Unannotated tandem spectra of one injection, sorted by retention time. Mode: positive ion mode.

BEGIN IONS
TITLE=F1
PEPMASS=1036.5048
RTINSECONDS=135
397.1985 5
531.2713 100
548.2957 41
1036.5042 34
END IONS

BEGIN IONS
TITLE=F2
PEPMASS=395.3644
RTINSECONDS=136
89.0603 17
90.0637 4
133.0871 19
134.0893 6
151.0981 4
152.0998 4
177.1102 5
195.1221 100
196.1260 55
313.1658 11
378.3259 83
END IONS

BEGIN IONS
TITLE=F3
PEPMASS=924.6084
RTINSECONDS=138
195.1219 25
377.3236 54
394.3506 100
531.2757 4
924.6055 7
END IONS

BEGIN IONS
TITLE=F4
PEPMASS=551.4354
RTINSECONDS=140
119.0855 20
120.0888 11
133.0651 4
295.1941 90
313.2048 46
331.2123 6
400.2124 4
413.1865 5
491.2169 4
534.2833 100
551.4309 82
END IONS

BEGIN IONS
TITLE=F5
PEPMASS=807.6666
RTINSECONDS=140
295.1949 50
313.2043 20
331.2107 4
489.2140 9
490.2234 14
491.2309 13
551.4319 100
569.4349 17
687.3503 9
747.3699 6
747.4656 19
807.6669 62
END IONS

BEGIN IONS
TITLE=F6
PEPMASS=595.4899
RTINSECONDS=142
163.1529 6
279.2362 5
357.3524 6
401.1946 66
405.3683 19
421.3529 5
435.3496 7
463.3856 5
493.2533 5
535.1960 38
535.2603 5
559.4677 48
560.4810 55
577.4802 100
578.4830 7
595.4861 81
END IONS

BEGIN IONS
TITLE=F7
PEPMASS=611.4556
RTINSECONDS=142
279.2309 6
295.1940 97
313.2057 52
331.2167 7
355.2206 14
404.3552 7
491.2206 5
551.4308 100
558.4594 6
569.4470 21
576.4727 21
594.4706 22
END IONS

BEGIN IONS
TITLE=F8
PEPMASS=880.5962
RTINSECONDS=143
119.0859 4
151.0968 7
333.2993 8
350.3227 13
397.1954 8
531.2705 100
548.2955 47
880.5891 21
END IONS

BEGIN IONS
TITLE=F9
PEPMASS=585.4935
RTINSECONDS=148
89.0609 17
133.0860 30
134.0888 8
177.1118 19
178.1153 7
221.1394 5
265.1603 4
283.1767 4
371.2266 98
372.2298 100
527.3746 5
568.4506 26
END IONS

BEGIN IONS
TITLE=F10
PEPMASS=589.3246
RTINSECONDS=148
59.0632 12
119.0861 1
397.1988 1
531.2791 1
587.4572 1
589.3229 100
END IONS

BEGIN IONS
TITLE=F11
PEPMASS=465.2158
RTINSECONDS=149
119.0891 20
131.0868 9
220.1260 50
223.1461 22
225.0625 9
235.1474 86
236.1186 4
236.1603 7
237.1639 19
259.0163 7
281.0976 10
313.1407 19
331.1396 100
END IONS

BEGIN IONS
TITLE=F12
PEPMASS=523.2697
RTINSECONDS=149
59.0649 9
184.0747 16
235.1453 7
331.1315 3
340.2878 3
403.2151 36
421.2099 12
481.2305 6
505.3617 6
505.4267 4
523.2678 100
END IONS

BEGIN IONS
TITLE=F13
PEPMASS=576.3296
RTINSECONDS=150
119.0858 46
133.0630 9
232.9833 9
250.9945 5
263.1265 18
292.9981 4
307.1211 6
321.2104 6
397.1923 5
397.2094 6
515.2373 5
516.2424 66
531.2696 100
546.3527 5
576.3293 83
END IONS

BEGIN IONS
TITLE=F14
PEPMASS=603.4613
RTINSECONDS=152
321.2092 100
339.2200 35
603.4634 89
END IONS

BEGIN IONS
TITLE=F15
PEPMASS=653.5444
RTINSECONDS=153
59.0636 15
104.1069 1
371.2195 11
636.3019 10
653.5427 100
END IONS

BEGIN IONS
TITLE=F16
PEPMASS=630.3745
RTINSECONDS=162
100.1106 10
119.0859 15
263.1295 3
397.1990 4
411.1755 4
531.2731 60
600.3096 13
600.3346 4
630.3773 100
END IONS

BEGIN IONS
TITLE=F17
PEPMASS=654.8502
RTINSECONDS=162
337.0239 6
393.0858 6
525.1789 20
581.2410 70
582.2438 5
637.3021 100
638.3090 15
END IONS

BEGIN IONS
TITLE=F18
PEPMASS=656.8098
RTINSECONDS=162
526.1796 4
527.1838 9
581.2420 6
582.2433 9
583.2455 43
637.3054 13
639.3090 100
656.8089 4
END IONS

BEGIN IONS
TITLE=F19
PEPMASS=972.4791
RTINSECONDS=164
581.2416 14
637.3029 100
654.3274 24
972.4774 21
END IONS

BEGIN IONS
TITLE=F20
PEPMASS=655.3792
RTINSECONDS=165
525.1791 5
526.1827 11
581.2413 12
582.2440 39
637.3036 9
638.3049 100
END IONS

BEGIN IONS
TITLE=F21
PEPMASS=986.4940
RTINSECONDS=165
581.2355 14
637.3037 80
654.3129 8
654.3412 12
659.2847 9
660.2798 4
675.2484 11
682.3577 100
683.3596 5
986.4876 23
END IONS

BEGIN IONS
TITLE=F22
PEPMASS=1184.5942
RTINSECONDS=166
397.2010 5
531.2725 100
548.3010 9
637.3035 11
654.3273 4
1184.5933 46
END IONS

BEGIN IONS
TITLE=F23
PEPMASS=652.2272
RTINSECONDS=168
579.2381 4
635.2877 100
END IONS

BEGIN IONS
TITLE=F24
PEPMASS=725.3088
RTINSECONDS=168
116.9678 6
195.0357 100
637.2961 6
686.7863 4
END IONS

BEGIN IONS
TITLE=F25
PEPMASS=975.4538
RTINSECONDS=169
525.1794 4
581.2408 37
582.2529 15
637.3008 100
637.3456 11
638.3074 43
639.3046 18
654.3370 9
659.2795 73
659.3122 7
660.2643 11
660.2969 14
708.1215 5
912.3904 6
915.2126 4
966.9384 7
975.4633 85
END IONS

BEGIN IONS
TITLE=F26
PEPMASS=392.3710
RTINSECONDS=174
87.0446 1
89.0616 1
111.0897 1
113.0565 1
113.0632 1
116.9681 1
149.0234 13
150.0262 7
151.0955 9
167.0320 1
271.9417 4
279.1508 1
289.9568 1
341.0148 2
347.3194 1
357.2100 2
357.2911 3
375.2435 1
375.2931 4
375.3211 5
392.3715 100
END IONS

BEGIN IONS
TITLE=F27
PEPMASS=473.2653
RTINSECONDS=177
59.0632 25
116.9665 2
195.0359 10
237.0820 3
279.0902 9
473.2620 100
END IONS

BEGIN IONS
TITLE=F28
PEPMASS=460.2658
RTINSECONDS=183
89.0645 3
119.0857 32
133.0659 3
135.0802 13
147.0677 5
265.2515 4
281.1378 10
281.1496 5
295.1219 4
313.2721 7
363.3083 6
380.3441 5
400.2049 12
407.3855 11
407.4055 3
414.3400 7
415.2154 50
425.3166 10
425.4021 4
442.3417 5
443.4142 9
460.2649 100
END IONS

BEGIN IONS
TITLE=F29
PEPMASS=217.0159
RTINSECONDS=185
55.0581 1
69.0695 1
98.9773 11
111.0390 1
118.0835 1
129.0668 1
131.0788 1
155.0723 7
156.9866 2
157.0191 5
158.0101 6
173.0795 4
175.9818 5
217.0166 100
END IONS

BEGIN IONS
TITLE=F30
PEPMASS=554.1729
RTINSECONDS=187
207.0305 6
223.0636 25
267.0011 22
281.0508 21
285.0062 4
297.0819 5
299.0597 5
341.0238 5
355.0705 66
371.1013 100
419.1793 9
420.1835 13
519.1422 9
537.1509 11
554.1718 19
END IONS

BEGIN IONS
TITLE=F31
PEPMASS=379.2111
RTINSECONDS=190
95.0900 15
109.1054 5
149.0258 38
214.9433 23
214.9554 72
232.9648 16
319.2292 38
326.2317 47
362.2590 100
END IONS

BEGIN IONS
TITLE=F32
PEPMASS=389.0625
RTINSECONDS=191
116.9684 26
134.9785 4
195.0359 100
371.0538 18
389.0642 7
END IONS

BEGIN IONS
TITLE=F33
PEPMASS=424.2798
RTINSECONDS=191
133.0878 7
149.0218 2
237.1474 23
239.1455 13
266.1562 6
323.2261 11
341.2414 5
383.2507 5
389.1931 2
407.3529 15
424.2794 100
END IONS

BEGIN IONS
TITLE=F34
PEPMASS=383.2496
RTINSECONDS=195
323.2251 100
341.2356 48
383.2529 53
END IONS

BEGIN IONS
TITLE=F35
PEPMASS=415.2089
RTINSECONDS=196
119.0856 15
133.0624 1
189.0171 2
281.1396 3
303.0761 2
398.3042 2
400.1503 14
415.2064 100
END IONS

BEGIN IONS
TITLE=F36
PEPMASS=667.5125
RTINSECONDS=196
309.2058 13
323.2256 44
327.2182 12
341.2320 20
383.2339 3
383.2463 7
607.4896 55
625.5035 4
667.5127 100
END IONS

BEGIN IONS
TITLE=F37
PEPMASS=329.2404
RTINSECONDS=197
95.0813 4
98.9820 12
329.2428 100
END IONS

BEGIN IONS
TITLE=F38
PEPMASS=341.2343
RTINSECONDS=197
323.2226 100
341.2378 5
END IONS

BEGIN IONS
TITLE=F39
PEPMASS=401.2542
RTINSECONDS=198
109.1063 16
172.9976 20
201.0255 5
289.0658 20
312.2941 40
323.2194 100
341.2276 50
343.1915 39
361.1950 15
END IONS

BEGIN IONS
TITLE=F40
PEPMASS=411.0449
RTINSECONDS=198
217.0180 100
351.3028 11
411.0461 23
END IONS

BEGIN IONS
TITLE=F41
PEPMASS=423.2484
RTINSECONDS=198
156.9814 24
173.0124 9
197.0841 5
241.0733 11
243.0935 11
341.1982 100
359.2089 27
382.2240 19
END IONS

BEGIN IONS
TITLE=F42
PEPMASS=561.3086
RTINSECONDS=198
217.0186 100
367.2773 13
501.2591 7
501.2939 16
519.2964 7
561.3032 27
END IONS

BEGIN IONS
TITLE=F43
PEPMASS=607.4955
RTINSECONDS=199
323.2208 80
341.2112 4
341.2370 56
590.4700 9
607.4938 100
END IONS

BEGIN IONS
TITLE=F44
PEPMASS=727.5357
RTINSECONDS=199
309.2102 10
323.2286 10
327.2196 5
341.2350 5
383.2477 10
443.2696 20
607.4921 21
625.5082 6
667.5109 100
727.5305 8
END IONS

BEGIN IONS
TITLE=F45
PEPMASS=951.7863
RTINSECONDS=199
607.5007 11
667.5147 100
891.7535 4
891.7644 5
951.7734 11
END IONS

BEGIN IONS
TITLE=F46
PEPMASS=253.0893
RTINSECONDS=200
59.0633 34
116.9691 56
134.9764 7
195.0375 100
253.0912 12
END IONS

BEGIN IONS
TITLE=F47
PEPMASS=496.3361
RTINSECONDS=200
104.1050 5
177.1165 3
184.0725 31
283.1682 5
283.1828 8
425.3727 6
478.3143 6
478.3282 4
479.4175 9
496.3354 100
END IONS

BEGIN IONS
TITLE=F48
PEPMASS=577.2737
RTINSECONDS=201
232.9810 15
250.9922 10
293.0013 7
517.2509 100
532.2670 7
535.2648 15
536.2217 6
559.4844 6
END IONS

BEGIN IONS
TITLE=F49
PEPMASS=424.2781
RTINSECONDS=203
96.9926 4
133.0865 4
149.0221 4
237.1476 46
239.1505 10
266.1561 15
323.2250 83
341.2346 54
342.2035 4
359.2433 11
383.2385 8
401.2514 5
407.3295 8
424.2776 100
END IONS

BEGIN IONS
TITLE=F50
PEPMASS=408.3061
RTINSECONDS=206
81.0210 15
94.0267 7
149.0226 11
150.0891 6
164.1025 7
178.1182 11
192.1354 7
195.0341 4
195.1285 4
206.1499 15
220.1667 9
221.1744 84
222.1808 6
236.1631 11
248.1628 7
249.1727 7
250.1772 100
266.1737 29
362.3028 23
391.3294 4
408.3056 69
END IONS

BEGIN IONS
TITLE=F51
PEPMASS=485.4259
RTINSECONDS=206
83.0823 15
100.1135 85
268.2994 10
309.2695 14
324.2269 48
359.2625 11
367.2824 15
383.1359 12
383.2547 27
384.2442 8
384.2560 21
425.1652 16
425.2874 21
425.3151 12
485.4297 100
END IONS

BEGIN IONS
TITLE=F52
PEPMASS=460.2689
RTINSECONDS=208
119.0854 32
135.0802 6
147.0666 4
281.1389 6
313.2800 3
323.2328 4
363.3148 3
400.2029 3
400.2691 4
402.3549 3
415.2095 52
425.2518 3
425.3314 5
460.2649 100
END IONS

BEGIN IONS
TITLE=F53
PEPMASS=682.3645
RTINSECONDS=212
59.0618 2
119.0815 5
353.2008 5
472.0815 2
531.2510 3
531.2836 5
545.2754 2
581.2639 4
637.3029 4
637.3378 41
665.3447 14
682.3698 100
END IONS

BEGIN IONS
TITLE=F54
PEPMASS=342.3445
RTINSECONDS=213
59.0633 100
99.0062 6
284.2957 6
324.2256 7
324.3256 7
325.3152 15
342.3424 51
END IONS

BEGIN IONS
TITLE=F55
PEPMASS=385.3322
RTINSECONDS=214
55.0573 1
59.0522 2
59.0624 3
81.0754 1
83.0525 2
177.0112 1
191.1622 1
193.1939 1
195.0351 6
324.3298 11
342.9544 3
368.2805 2
368.3198 1
368.3401 2
368.3555 6
368.3835 4
385.3306 100
END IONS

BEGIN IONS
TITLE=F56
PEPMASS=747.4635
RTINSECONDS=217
177.0905 11
178.0914 8
276.0989 8
294.1123 24
382.1397 15
400.1497 8
438.2001 15
506.1804 20
506.2002 16
562.2526 45
562.2875 5
618.3140 100
674.3768 55
730.4178 8
730.4509 21
END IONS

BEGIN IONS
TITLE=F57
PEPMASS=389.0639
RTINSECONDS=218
116.9678 27
134.9787 5
195.0360 100
371.0534 19
389.0669 9
END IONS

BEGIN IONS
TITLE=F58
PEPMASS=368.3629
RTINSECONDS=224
59.0628 100
101.0605 11
149.0157 7
183.1089 4
239.2029 5
307.9835 4
351.2329 43
351.3226 7
368.3592 33
END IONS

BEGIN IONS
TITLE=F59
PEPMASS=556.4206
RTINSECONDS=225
133.0624 8
177.0915 100
266.9990 13
268.9987 7
357.0634 12
371.2042 8
371.2159 9
371.2371 6
373.0997 17
405.1814 6
405.2112 35
496.2187 19
539.4155 19
END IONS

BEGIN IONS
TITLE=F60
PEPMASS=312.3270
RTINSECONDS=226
58.0668 1
118.0872 23
203.1057 1
221.1163 2
256.2624 18
277.2130 3
295.1921 8
312.3258 100
END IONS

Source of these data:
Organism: Homo sapiens
Study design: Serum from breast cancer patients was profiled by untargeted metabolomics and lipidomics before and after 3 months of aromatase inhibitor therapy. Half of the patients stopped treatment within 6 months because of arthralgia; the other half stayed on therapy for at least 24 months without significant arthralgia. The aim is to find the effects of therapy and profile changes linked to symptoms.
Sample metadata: clinical group: stopped therapy within 6 months due to arthralgia; time: 3 months; material: serum; method: positive mode; treatment: aromatase inhibitor therapy
Title: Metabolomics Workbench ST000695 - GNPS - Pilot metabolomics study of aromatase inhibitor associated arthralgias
